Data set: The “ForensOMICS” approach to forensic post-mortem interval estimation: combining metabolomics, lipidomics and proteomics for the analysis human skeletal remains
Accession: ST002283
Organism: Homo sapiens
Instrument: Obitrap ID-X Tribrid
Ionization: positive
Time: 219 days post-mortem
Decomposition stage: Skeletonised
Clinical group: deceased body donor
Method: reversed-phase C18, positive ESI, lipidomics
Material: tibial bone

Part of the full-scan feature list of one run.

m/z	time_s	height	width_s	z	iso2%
441.329	501	1.8e5	6	-	-
461.364	501	1.6e5	6	-	-
578.550	502	2.6e5	10	-	-
564.071	502	1.8e5	20	-	-
369.352	502	3.0e5	6	-	-
723.660	502	2.4e5	5	-	-
602.943	502	1.9e5	39	-	-
451.498	504	7.3e5	5	1	-
648.571	504	3.1e5	5	-	-
755.578	504	3.1e5	7	-	-
602.514	504	2.5e5	5	-	-
881.115	504	1.8e5	29	-	-
693.613	505	6.7e5	5	1	-
754.575	505	6.7e5	5	-	-
727.623	505	6.5e5	15	1	-
844.083	505	6.2e5	10	-	-
670.628	505	4.7e5	5	1	-
856.679	505	4.5e5	5	1	-
536.403	505	3.4e5	2	-	-
967.316	505	2.4e5	4	1	-
683.499	505	2.2e5	5	-	-
966.315	505	2.1e5	5	-	-
828.649	505	1.7e5	5	-	-
638.269	505	1.6e5	9	-	-
484.381	506	1.7e5	7	-	-
656.453	506	1.7e5	14	-	-
632.597	507	7.8e5	6	1	-
743.560	507	7.4e5	6	-	-
725.551	507	5.4e5	6	1	-
758.514	507	4.9e5	8	1	-
765.541	507	4.6e5	5	1	-
421.352	507	3.7e5	60	-	-
877.664	507	3.7e5	2	-	-
790.624	507	2.9e5	5	-	-
720.630	507	2.3e5	5	-	-
469.862	507	2.2e5	10	-	-
802.631	507	2.1e5	14	-	-
672.590	507	1.9e5	6	-	-
719.630	507	1.9e5	6	-	-
718.592	507	1.9e5	5	-	-
